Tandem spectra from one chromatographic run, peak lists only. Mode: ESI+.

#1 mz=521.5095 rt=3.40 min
{85.026 / 1750, 95.084 / 1916, 116.073 / 1792, 120.079 / 1792, 123.081 / 2876, 129.100 / 1958, 151.004 / 1833, 176.072 / 2084, 185.087 / 1916, 200.156 / 1708, 211.063 / 1833, 219.017 / 1666, 228.038 / 1958, 245.090 / 1583, 256.097 / 1916, 308.157 / 1583, 318.161 / 1708, 322.133 / 1708, 334.654 / 1708, 395.481 / 3291, 395.976 / 2834, 429.248 / 1792, 442.483 / 8207, 443.229 / 2042, 449.223 / 1750, 451.490 / 9999, 471.697 / 1708, 472.699 / 2458, 480.726 / 1625, 498.491 / 6957, 500.482 / 1750, 506.221 / 2208, 507.498 / 6498, 507.995 / 5165, 519.257 / 1666, 519.290 / 1875}

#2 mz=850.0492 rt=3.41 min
{133.088 / 348, 143.063 / 510, 155.071 / 646, 169.078 / 366, 175.033 / 366, 212.916 / 519, 225.939 / 417, 227.927 / 1029, 228.912 / 425, 229.932 / 536, 232.921 / 442, 243.942 / 757, 245.936 / 969, 246.941 / 366, 248.915 / 357, 265.112 / 357, 266.932 / 348, 297.925 / 816, 309.020 / 383, 332.979 / 374, 339.171 / 348, 352.129 / 366, 359.950 / 442, 485.245 / 417, 540.167 / 348, 543.963 / 442, 654.469 / 366, 655.974 / 816, 675.990 / 1046, 676.974 / 510, 694.003 / 434, 806.145 / 408, 807.928 / 553, 808.001 / 9999, 809.006 / 2134, 850.037 / 961}

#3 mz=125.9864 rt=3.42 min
{79.055 / 446, 81.033 / 868, 84.960 / 9999, 85.068 / 891, 85.962 / 423, 97.075 / 846, 107.060 / 601, 108.044 / 579, 115.965 / 1604}

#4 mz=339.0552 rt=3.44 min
{135.057 / 915, 139.082 / 1167, 143.070 / 1007, 153.057 / 938, 160.959 / 938, 166.061 / 938, 169.074 / 3662, 179.041 / 846, 181.080 / 1465, 186.130 / 984, 191.081 / 1007, 192.138 / 846, 194.001 / 824, 211.026 / 892, 211.090 / 961, 229.074 / 870, 230.141 / 1236, 234.098 / 1418, 239.045 / 938, 256.171 / 915, 261.957 / 1121, 264.116 / 984, 265.103 / 938, 269.002 / 892, 275.079 / 938, 276.964 / 915, 293.156 / 1099, 299.067 / 1578, 310.871 / 846, 320.128 / 1030, 332.724 / 824, 335.082 / 892, 337.067 / 870, 337.118 / 1693, 337.171 / 2197, 339.056 / 9999}

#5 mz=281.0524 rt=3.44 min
{98.096 / 1438, 111.005 / 1228, 115.036 / 1438, 132.936 / 1263, 137.061 / 1649, 137.100 / 1614, 165.090 / 1999, 166.055 / 1614, 175.087 / 1544, 176.987 / 1649, 179.005 / 1965, 179.092 / 1544, 190.999 / 2070, 192.001 / 2280, 196.100 / 1930, 205.020 / 2597, 205.074 / 1299, 207.032 / 2386, 209.010 / 1263, 213.042 / 1333, 223.025 / 1930, 225.048 / 1789, 229.003 / 1333, 237.086 / 1333, 247.086 / 1299, 248.991 / 6142, 249.987 / 2807, 250.249 / 1368, 252.801 / 1333, 265.021 / 9228, 266.999 / 5195, 267.992 / 2386, 268.037 / 1614, 279.122 / 1999, 279.171 / 2246, 281.053 / 9999}

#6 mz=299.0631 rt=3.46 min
{81.068 / 1407, 82.054 / 1527, 95.049 / 1018, 95.089 / 1048, 105.997 / 1108, 108.015 / 1227, 118.070 / 1018, 125.020 / 1227, 137.130 / 1197, 145.099 / 1677, 155.109 / 1078, 158.091 / 1108, 183.067 / 1167, 183.097 / 1317, 188.072 / 1018, 190.997 / 1587, 191.044 / 1048, 193.018 / 1108, 198.030 / 1078, 198.159 / 1108, 209.013 / 1706, 222.022 / 1108, 228.029 / 1348, 231.057 / 1018, 242.050 / 1197, 248.999 / 1138, 254.180 / 1197, 260.085 / 1048, 265.021 / 3174, 266.059 / 1257, 280.100 / 2065, 281.058 / 3442, 283.033 / 3112, 295.130 / 1797, 297.106 / 1048, 299.065 / 9999}

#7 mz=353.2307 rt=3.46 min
{81.074 / 608, 84.088 / 810, 87.102 / 644, 97.071 / 976, 98.975 / 681, 99.066 / 737, 123.039 / 1068, 141.093 / 608, 154.094 / 737, 155.017 / 644, 157.036 / 718, 158.058 / 608, 160.071 / 865, 163.075 / 663, 165.102 / 1344, 167.000 / 718, 184.080 / 663, 187.123 / 4401, 189.035 / 2007, 193.096 / 755, 197.094 / 608, 213.001 / 700, 227.108 / 1307, 232.069 / 829, 237.993 / 700, 242.164 / 792, 245.068 / 737, 254.057 / 644, 267.122 / 1178, 271.960 / 755, 279.094 / 608, 291.184 / 608, 293.131 / 644, 311.159 / 792, 351.181 / 3554, 353.231 / 9999}

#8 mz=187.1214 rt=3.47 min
{84.960 / 486, 86.098 / 785, 97.069 / 785, 99.064 / 505, 99.083 / 486, 101.025 / 729, 110.069 / 673, 125.040 / 822, 126.045 / 561, 127.094 / 542, 139.040 / 860, 141.960 / 673, 143.087 / 1233, 143.142 / 654, 143.999 / 767, 145.929 / 598, 146.961 / 635, 153.024 / 953, 154.101 / 748, 158.959 / 579, 163.061 / 767, 163.114 / 1495, 163.941 / 617, 164.029 / 635, 165.085 / 579, 166.016 / 729, 166.076 / 767, 167.002 / 729, 168.146 / 673, 169.111 / 1103, 171.109 / 691, 172.990 / 579, 173.084 / 972, 174.969 / 561, 184.032 / 1495, 187.123 / 9999}

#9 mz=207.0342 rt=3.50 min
{115.004 / 405, 118.999 / 968, 133.015 / 904, 137.008 / 259, 151.024 / 654, 160.953 / 649, 162.971 / 680, 163.967 / 233, 164.986 / 964, 171.034 / 211, 175.979 / 378, 176.986 / 242, 178.965 / 1360, 180.981 / 693, 189.022 / 586, 191.002 / 9999, 192.003 / 1972, 192.999 / 740, 194.995 / 386, 196.975 / 693, 198.955 / 255, 207.033 / 9389}

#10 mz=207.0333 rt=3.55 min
{115.004 / 264, 117.020 / 207, 118.999 / 787, 119.016 / 176, 121.013 / 157, 133.014 / 1091, 135.031 / 233, 137.009 / 440, 151.027 / 727, 153.001 / 186, 160.955 / 385, 162.971 / 727, 164.986 / 582, 166.987 / 178, 169.037 / 453, 175.978 / 233, 176.984 / 254, 178.966 / 776, 179.004 / 154, 180.980 / 461, 189.022 / 569, 190.020 / 152, 191.002 / 7353, 192.002 / 1288, 192.999 / 599, 194.995 / 199, 196.000 / 176, 196.976 / 763, 197.975 / 372, 207.033 / 9999}

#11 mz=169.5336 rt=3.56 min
{75.025 / 1582, 93.036 / 240, 109.067 / 685, 111.080 / 826, 114.953 / 417, 123.070 / 282, 127.077 / 290, 128.957 / 304, 130.986 / 664, 132.962 / 374, 137.959 / 268, 140.014 / 1137, 140.047 / 268, 148.999 / 395, 149.019 / 1137, 149.048 / 522, 150.019 / 233, 151.021 / 374, 151.035 / 381, 151.114 / 240, 158.025 / 9999, 158.203 / 297, 159.026 / 713, 165.951 / 353, 167.031 / 6996, 168.028 / 989}

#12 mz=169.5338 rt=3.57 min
{84.958 / 529, 95.085 / 327, 99.079 / 424, 109.065 / 432, 111.083 / 371, 113.048 / 327, 114.954 / 406, 115.952 / 353, 125.062 / 362, 128.107 / 494, 132.000 / 327, 132.963 / 477, 140.017 / 1703, 142.129 / 335, 148.992 / 591, 149.021 / 1942, 149.043 / 618, 150.009 / 318, 150.935 / 309, 158.025 / 9999, 158.173 / 318, 159.026 / 1827, 167.007 / 529, 167.031 / 7138, 168.026 / 1650}

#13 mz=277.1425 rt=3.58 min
{75.026 / 714, 83.089 / 575, 86.096 / 906, 91.054 / 488, 93.036 / 610, 97.103 / 854, 104.051 / 575, 104.095 / 592, 115.005 / 627, 120.080 / 610, 123.091 / 627, 126.061 / 697, 128.080 / 488, 131.047 / 627, 148.994 / 435, 151.113 / 435, 153.104 / 540, 165.052 / 470, 169.086 / 592, 171.133 / 505, 185.011 / 575, 185.071 / 453, 190.951 / 627, 193.088 / 505, 206.986 / 644, 219.061 / 505, 221.071 / 540, 228.136 / 470, 229.054 / 592, 230.186 / 540, 236.035 / 697, 238.985 / 401, 249.108 / 592, 262.991 / 505, 271.030 / 644, 277.141 / 9999}

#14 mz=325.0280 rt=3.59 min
{82.946 / 981, 95.049 / 845, 114.952 / 6733, 114.986 / 867, 116.987 / 959, 130.985 / 5068, 132.963 / 2602, 148.993 / 2832, 152.858 / 822, 167.005 / 1005, 168.071 / 799, 171.033 / 890, 172.999 / 867, 186.954 / 981, 188.971 / 936, 208.118 / 981, 224.996 / 2101, 250.985 / 1005, 262.995 / 1073, 269.002 / 890, 270.108 / 959, 279.025 / 2624, 282.050 / 1027, 283.003 / 1256, 297.033 / 4292, 298.032 / 2442, 299.040 / 822, 300.009 / 1644, 301.129 / 845, 305.031 / 1826, 306.029 / 913, 315.041 / 9999, 316.046 / 3242, 317.027 / 2192, 323.147 / 1666, 325.030 / 2876}

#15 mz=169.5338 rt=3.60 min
{75.023 / 901, 90.972 / 433, 109.067 / 829, 109.102 / 493, 111.080 / 457, 116.972 / 445, 118.922 / 409, 123.085 / 997, 124.120 / 324, 126.045 / 505, 127.080 / 348, 128.058 / 324, 128.083 / 337, 139.088 / 409, 140.017 / 1238, 143.086 / 673, 149.024 / 1394, 149.053 / 901, 151.088 / 925, 157.004 / 541, 157.076 / 469, 158.026 / 9999, 158.205 / 505, 158.932 / 312, 159.024 / 1971, 166.995 / 457, 167.033 / 9242, 168.030 / 1971}

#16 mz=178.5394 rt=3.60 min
{75.027 / 1739, 91.060 / 1103, 93.037 / 803, 99.929 / 1237, 114.953 / 635, 122.058 / 870, 130.985 / 803, 132.003 / 1103, 132.962 / 1907, 140.016 / 1371, 147.068 / 1338, 148.995 / 769, 149.020 / 1672, 149.047 / 1672, 149.110 / 1472, 150.970 / 368, 151.028 / 1171, 155.052 / 1338, 158.026 / 9999, 159.012 / 1237, 167.030 / 5048, 169.041 / 970, 170.968 / 1505, 172.940 / 1204, 174.919 / 903}

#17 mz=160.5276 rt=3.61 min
{75.027 / 1406, 93.037 / 414, 114.953 / 720, 115.001 / 360, 120.026 / 447, 128.986 / 273, 130.984 / 294, 132.960 / 447, 133.017 / 262, 134.059 / 502, 135.011 / 349, 141.957 / 316, 141.995 / 970, 145.063 / 436, 148.995 / 371, 149.018 / 1722, 149.045 / 840, 150.971 / 371, 151.006 / 316, 151.025 / 414, 158.026 / 9999, 158.174 / 436, 158.196 / 305, 159.024 / 491}

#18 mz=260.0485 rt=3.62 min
{113.061 / 2863, 116.948 / 1206, 132.962 / 1809, 149.048 / 1835, 150.046 / 1658, 150.973 / 1206, 151.024 / 1407, 158.028 / 3642, 167.033 / 1683, 171.067 / 1557, 186.030 / 9999, 187.030 / 1809, 188.972 / 2412, 190.952 / 1759, 191.003 / 1231, 191.999 / 1482, 195.039 / 7411, 196.027 / 1356, 207.032 / 3266, 209.018 / 2035, 209.036 / 1959, 210.009 / 1256, 210.962 / 1332, 213.019 / 1206, 223.018 / 1482, 223.065 / 1608, 224.066 / 6005, 224.992 / 3291, 225.044 / 7187, 225.072 / 2286, 226.044 / 4648, 227.027 / 1985, 228.026 / 1633, 243.004 / 2186, 247.978 / 1482, 260.046 / 2863}

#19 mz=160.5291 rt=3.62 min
{75.026 / 2292, 75.044 / 517, 77.021 / 607, 92.060 / 696, 93.036 / 742, 99.929 / 652, 114.954 / 1078, 115.977 / 696, 125.036 / 922, 132.964 / 787, 132.992 / 787, 133.011 / 966, 135.071 / 270, 140.013 / 1573, 143.960 / 719, 149.019 / 1146, 150.019 / 787, 151.017 / 472, 152.197 / 404, 157.997 / 1280, 158.025 / 9999, 159.025 / 1258}

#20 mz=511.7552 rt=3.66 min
{85.030 / 994, 95.086 / 431, 107.087 / 268, 110.975 / 319, 119.087 / 375, 121.101 / 371, 124.992 / 755, 133.100 / 283, 135.121 / 339, 147.117 / 323, 152.986 / 311, 159.000 / 591, 161.129 / 427, 170.999 / 731, 185.012 / 771, 187.031 / 355, 201.007 / 1246, 219.018 / 703, 229.189 / 280, 257.032 / 272, 261.027 / 962, 262.035 / 359, 279.042 / 966, 280.065 / 1038, 293.018 / 531, 335.029 / 463, 427.227 / 335, 481.088 / 1442, 491.237 / 795, 491.744 / 507, 492.240 / 352, 500.246 / 9999, 500.747 / 5102, 501.239 / 1230, 501.747 / 363, 502.251 / 867}

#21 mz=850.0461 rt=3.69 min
{101.992 / 635, 123.040 / 698, 135.978 / 682, 157.020 / 1047, 175.132 / 619, 182.971 / 1333, 206.007 / 730, 216.958 / 809, 232.924 / 825, 236.960 / 619, 239.000 / 666, 245.934 / 603, 246.918 / 1412, 292.947 / 714, 305.073 / 603, 319.936 / 1809, 336.112 / 651, 345.170 / 603, 416.667 / 809, 423.893 / 762, 429.114 / 603, 440.982 / 603, 447.909 / 651, 528.669 / 825, 539.280 / 603, 563.974 / 809, 567.294 / 651, 655.986 / 1142, 661.792 / 603, 676.001 / 1349, 676.982 / 809, 759.160 / 635, 808.003 / 9999, 808.986 / 1285, 809.030 / 936, 850.036 / 1206}

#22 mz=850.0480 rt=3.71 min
{83.049 / 688, 142.040 / 576, 171.042 / 548, 171.077 / 562, 175.987 / 941, 212.912 / 745, 225.927 / 787, 227.930 / 1025, 228.912 / 1839, 234.028 / 548, 237.085 / 548, 247.935 / 773, 248.915 / 716, 253.015 / 548, 254.976 / 632, 272.933 / 716, 299.928 / 1095, 348.034 / 576, 359.945 / 843, 360.990 / 590, 466.901 / 576, 493.227 / 646, 495.099 / 674, 499.210 / 562, 517.241 / 1025, 523.959 / 1138, 639.323 / 660, 659.083 / 674, 668.288 / 899, 675.971 / 1067, 693.979 / 604, 695.993 / 548, 745.305 / 562, 808.000 / 9999, 809.006 / 2556, 850.057 / 1755}

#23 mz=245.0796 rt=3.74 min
{97.983 / 815, 124.070 / 741, 124.088 / 815, 139.040 / 617, 149.131 / 691, 158.029 / 642, 159.031 / 864, 161.037 / 765, 167.065 / 987, 183.105 / 815, 185.124 / 889, 190.120 / 963, 192.017 / 444, 206.981 / 568, 209.029 / 765, 211.003 / 494, 211.141 / 765, 219.071 / 815, 223.014 / 1383, 228.042 / 790, 241.001 / 593, 243.161 / 444, 245.082 / 9999}

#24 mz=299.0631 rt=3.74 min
{116.069 / 402, 125.095 / 566, 139.079 / 690, 156.123 / 484, 160.004 / 402, 166.085 / 402, 178.964 / 968, 182.109 / 453, 192.979 / 432, 197.021 / 412, 201.128 / 443, 205.004 / 494, 206.996 / 432, 209.010 / 402, 214.987 / 669, 222.935 / 1380, 229.000 / 546, 247.010 / 432, 248.995 / 700, 250.968 / 2822, 251.969 / 484, 252.968 / 412, 266.031 / 412, 266.998 / 3801, 268.979 / 6176, 269.983 / 782, 270.975 / 906, 278.973 / 906, 279.980 / 618, 280.952 / 597, 285.010 / 9999, 286.013 / 1658, 287.009 / 1833, 296.816 / 391, 297.135 / 505, 299.063 / 1699}

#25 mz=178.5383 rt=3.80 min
{86.099 / 1039, 96.999 / 1435, 109.066 / 1732, 110.039 / 2624, 111.043 / 1980, 114.951 / 1238, 121.077 / 1039, 122.085 / 2871, 123.090 / 9999, 124.097 / 3515, 126.945 / 1633, 136.086 / 643, 138.102 / 1485, 139.005 / 842, 141.011 / 1980, 147.122 / 1337, 149.020 / 1584, 160.006 / 2079, 161.106 / 792, 163.092 / 1238, 167.034 / 3713, 167.085 / 693, 172.928 / 1435, 173.011 / 1039, 173.098 / 1387}

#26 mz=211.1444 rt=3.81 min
{86.096 / 1406, 98.063 / 1138, 98.976 / 536, 99.082 / 960, 114.091 / 1138, 120.009 / 714, 121.104 / 759, 131.928 / 692, 133.063 / 804, 133.103 / 446, 135.076 / 625, 137.062 / 1584, 138.127 / 1250, 138.837 / 379, 139.007 / 714, 139.075 / 692, 151.057 / 402, 151.111 / 513, 166.135 / 759, 181.099 / 625, 182.996 / 580, 184.067 / 446, 211.148 / 9999}

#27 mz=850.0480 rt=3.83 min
{85.064 / 400, 162.046 / 381, 165.947 / 619, 168.968 / 400, 189.016 / 486, 227.923 / 496, 232.926 / 467, 240.924 / 429, 245.936 / 581, 246.918 / 534, 268.975 / 381, 299.920 / 391, 319.928 / 515, 320.913 / 410, 337.961 / 457, 466.081 / 457, 486.230 / 400, 515.967 / 534, 537.217 / 410, 540.488 / 524, 543.962 / 619, 563.957 / 953, 578.611 / 381, 579.563 / 448, 583.990 / 448, 593.154 / 391, 603.352 / 477, 654.388 / 486, 675.991 / 1496, 676.985 / 400, 738.471 / 477, 808.001 / 9999, 809.015 / 1468, 811.447 / 438, 848.130 / 581, 850.058 / 1163}

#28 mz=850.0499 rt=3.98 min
{129.106 / 364, 135.976 / 441, 138.126 / 364, 139.005 / 594, 196.953 / 498, 215.043 / 383, 219.869 / 354, 227.925 / 393, 229.099 / 421, 234.974 / 450, 245.933 / 958, 248.913 / 1111, 271.124 / 469, 276.020 / 431, 277.919 / 354, 277.966 / 393, 296.170 / 441, 297.946 / 373, 299.928 / 929, 369.183 / 441, 387.197 / 393, 393.052 / 364, 408.038 / 354, 411.040 / 393, 427.240 / 412, 440.975 / 364, 508.110 / 402, 540.003 / 373, 637.476 / 460, 655.962 / 364, 675.978 / 2079, 808.002 / 9999, 809.006 / 1523, 810.009 / 555, 846.292 / 498, 850.038 / 996}

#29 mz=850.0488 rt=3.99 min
{85.030 / 404, 123.042 / 607, 123.080 / 386, 136.076 / 579, 164.956 / 689, 171.015 / 377, 174.001 / 331, 175.989 / 331, 182.966 / 359, 195.945 / 377, 208.097 / 386, 227.929 / 643, 243.942 / 340, 245.936 / 616, 253.000 / 349, 258.163 / 349, 299.933 / 1020, 337.955 / 607, 342.936 / 395, 364.013 / 460, 415.188 / 450, 431.953 / 413, 441.247 / 359, 523.965 / 413, 542.010 / 395, 563.991 / 423, 581.976 / 368, 583.982 / 772, 620.313 / 368, 635.978 / 551, 655.978 / 579, 675.988 / 1039, 739.140 / 340, 808.005 / 9999, 809.007 / 2500, 850.050 / 735}

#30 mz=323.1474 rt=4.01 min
{95.055 / 1014, 97.990 / 956, 114.954 / 2087, 121.065 / 1044, 123.081 / 812, 123.115 / 956, 132.976 / 782, 137.028 / 928, 155.077 / 1391, 191.002 / 928, 194.087 / 956, 219.021 / 1014, 222.116 / 1391, 223.140 / 1391, 225.123 / 956, 225.997 / 928, 227.006 / 1333, 240.958 / 1507, 261.151 / 840, 263.111 / 898, 264.050 / 870, 265.104 / 1188, 265.141 / 986, 265.972 / 956, 267.098 / 928, 274.135 / 1130, 279.112 / 1218, 279.957 / 1072, 285.013 / 1160, 297.037 / 1942, 305.205 / 812, 315.049 / 2261, 317.045 / 1623, 321.207 / 1421, 321.242 / 782, 323.146 / 9999}

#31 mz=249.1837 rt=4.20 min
{84.960 / 425, 88.953 / 366, 107.084 / 662, 117.069 / 366, 125.060 / 390, 131.003 / 898, 133.968 / 343, 135.082 / 591, 138.043 / 567, 139.077 / 272, 153.101 / 355, 165.109 / 425, 167.038 / 248, 169.053 / 473, 171.031 / 425, 174.142 / 355, 176.119 / 402, 177.126 / 296, 185.016 / 544, 186.087 / 248, 191.016 / 662, 193.088 / 733, 195.125 / 260, 197.042 / 355, 197.973 / 319, 201.092 / 225, 204.023 / 236, 206.934 / 296, 208.043 / 402, 209.100 / 331, 228.060 / 603, 231.058 / 626, 238.118 / 390, 243.009 / 402, 245.066 / 378, 249.182 / 9999}

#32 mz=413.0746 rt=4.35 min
{105.037 / 392, 109.061 / 466, 110.070 / 371, 113.066 / 583, 114.921 / 381, 123.082 / 456, 123.119 / 371, 129.076 / 720, 130.098 / 604, 134.072 / 456, 137.057 / 392, 139.008 / 593, 172.055 / 381, 173.078 / 561, 185.048 / 392, 186.047 / 392, 186.101 / 424, 197.088 / 487, 205.190 / 402, 207.140 / 604, 221.112 / 371, 248.040 / 847, 251.142 / 445, 267.120 / 402, 277.174 / 434, 289.155 / 371, 302.104 / 424, 309.127 / 456, 317.141 / 413, 321.092 / 371, 331.120 / 402, 388.714 / 445, 411.095 / 1472, 411.195 / 720, 411.237 / 583, 413.072 / 9999}

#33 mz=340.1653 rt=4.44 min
{81.071 / 1405, 98.030 / 1242, 110.073 / 1503, 112.991 / 1177, 115.049 / 1830, 124.988 / 1568, 139.076 / 1634, 156.036 / 1209, 158.994 / 2157, 165.095 / 1144, 167.102 / 2221, 168.011 / 1307, 171.031 / 1438, 183.061 / 1111, 183.896 / 1307, 191.066 / 1274, 196.060 / 1209, 200.052 / 1144, 201.036 / 1177, 202.008 / 1242, 205.968 / 1209, 219.049 / 1535, 220.093 / 1666, 229.079 / 1863, 233.119 / 1144, 237.117 / 1144, 240.116 / 1471, 241.039 / 1535, 282.191 / 1340, 283.029 / 1307, 286.018 / 1372, 311.897 / 1242, 317.194 / 1993, 321.124 / 1111, 322.181 / 1372, 340.163 / 9999}

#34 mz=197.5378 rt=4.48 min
{75.026 / 2308, 114.953 / 2297, 123.014 / 536, 124.114 / 602, 130.982 / 722, 132.966 / 1706, 133.014 / 1455, 136.090 / 471, 137.104 / 438, 148.997 / 624, 149.043 / 1083, 151.024 / 613, 164.074 / 460, 169.032 / 646, 169.136 / 624, 177.034 / 460, 179.005 / 460, 186.030 / 8578, 187.027 / 1455, 188.969 / 503, 190.945 / 689, 195.036 / 9999, 196.036 / 1313}

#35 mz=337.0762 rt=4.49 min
{130.985 / 135, 186.029 / 278, 187.029 / 303, 188.973 / 179, 191.001 / 278, 195.035 / 439, 196.035 / 417, 197.032 / 105, 205.010 / 160, 206.003 / 85, 206.997 / 97, 207.034 / 271, 209.014 / 181, 223.065 / 364, 224.041 / 165, 224.062 / 189, 224.994 / 120, 225.044 / 640, 226.048 / 214, 227.045 / 233, 228.042 / 84, 243.001 / 129, 248.940 / 86, 248.990 / 170, 265.020 / 303, 267.000 / 226, 281.052 / 554, 282.052 / 100, 283.042 / 218, 297.086 / 192, 299.062 / 1387, 300.063 / 372, 301.061 / 341, 302.061 / 108, 335.069 / 139, 337.077 / 9999}

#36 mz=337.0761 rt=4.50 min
{114.953 / 131, 167.005 / 128, 176.986 / 149, 179.001 / 165, 186.030 / 140, 187.028 / 348, 188.975 / 150, 191.001 / 476, 195.036 / 194, 196.033 / 311, 203.002 / 157, 205.017 / 212, 207.032 / 514, 208.034 / 214, 209.014 / 288, 223.025 / 169, 223.064 / 369, 224.040 / 211, 225.045 / 804, 226.047 / 239, 227.040 / 381, 228.042 / 144, 248.990 / 617, 249.988 / 162, 265.021 / 492, 266.020 / 165, 267.001 / 544, 281.052 / 1224, 282.052 / 279, 283.032 / 659, 284.033 / 201, 297.085 / 377, 299.064 / 2934, 300.063 / 889, 301.059 / 471, 337.077 / 9999}

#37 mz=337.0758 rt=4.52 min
{114.953 / 200, 130.985 / 120, 151.025 / 126, 186.030 / 355, 187.031 / 247, 188.972 / 234, 191.001 / 351, 195.035 / 310, 196.033 / 428, 197.031 / 211, 205.013 / 280, 207.034 / 315, 208.033 / 121, 209.015 / 223, 223.015 / 138, 223.041 / 202, 223.065 / 612, 224.037 / 179, 224.065 / 247, 224.993 / 119, 225.044 / 740, 226.047 / 281, 227.042 / 273, 248.989 / 383, 249.989 / 186, 265.020 / 640, 267.002 / 433, 281.054 / 748, 282.052 / 283, 283.031 / 539, 285.025 / 125, 297.087 / 285, 299.063 / 2352, 300.064 / 638, 301.058 / 321, 337.076 / 9999}

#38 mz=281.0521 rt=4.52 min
{162.970 / 684, 164.985 / 406, 176.986 / 907, 179.002 / 1537, 180.001 / 255, 180.980 / 310, 181.001 / 278, 191.002 / 3979, 192.001 / 627, 192.980 / 1376, 194.996 / 981, 197.012 / 319, 203.001 / 905, 204.000 / 257, 205.018 / 2212, 207.034 / 1514, 208.029 / 384, 209.013 / 2400, 210.014 / 384, 210.991 / 776, 221.013 / 535, 223.029 / 795, 224.032 / 480, 225.044 / 3237, 226.043 / 925, 227.023 / 795, 229.001 / 964, 248.990 / 9023, 249.987 / 1424, 250.987 / 785, 265.021 / 6396, 266.023 / 1041, 267.001 / 9999, 268.001 / 2544, 268.995 / 1426, 281.053 / 8500}

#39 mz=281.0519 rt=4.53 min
{81.069 / 536, 91.057 / 654, 158.962 / 331, 162.970 / 315, 163.936 / 347, 176.981 / 583, 178.967 / 315, 179.002 / 843, 180.008 / 315, 191.000 / 4113, 192.983 / 638, 194.994 / 1221, 195.037 / 473, 203.001 / 512, 205.016 / 2018, 207.031 / 1048, 209.012 / 3791, 210.992 / 1009, 220.962 / 583, 221.012 / 796, 223.027 / 1268, 225.042 / 4167, 226.047 / 906, 227.020 / 552, 227.038 / 363, 229.001 / 929, 229.997 / 559, 247.074 / 599, 248.989 / 6342, 249.991 / 1867, 250.985 / 922, 265.021 / 5317, 266.025 / 1922, 266.999 / 9540, 267.998 / 1395, 281.053 / 9999}

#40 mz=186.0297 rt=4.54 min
{75.026 / 6108, 84.962 / 2737, 97.998 / 928, 99.117 / 995, 109.104 / 746, 114.953 / 2081, 117.000 / 814, 120.967 / 679, 123.083 / 792, 126.048 / 860, 130.990 / 814, 133.012 / 792, 139.006 / 1493, 140.066 / 656, 144.007 / 1426, 144.964 / 724, 145.103 / 679, 148.997 / 1516, 153.033 / 814, 158.024 / 792, 166.990 / 746, 171.035 / 860, 178.013 / 1108, 186.031 / 9999}

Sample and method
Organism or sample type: Eggerthella lenta
MS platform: maXis
Study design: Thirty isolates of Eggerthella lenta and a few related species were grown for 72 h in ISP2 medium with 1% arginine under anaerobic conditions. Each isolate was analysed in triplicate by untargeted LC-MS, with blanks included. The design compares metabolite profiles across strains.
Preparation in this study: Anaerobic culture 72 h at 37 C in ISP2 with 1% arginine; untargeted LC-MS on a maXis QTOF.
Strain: DSM15644
Time: 72 h
Medium: ISP2 with 1% arginine
Setting: anaerobic, 37 C
Method: maXis
Study: UCSF E lenta cultures of 30 isolates
Accession: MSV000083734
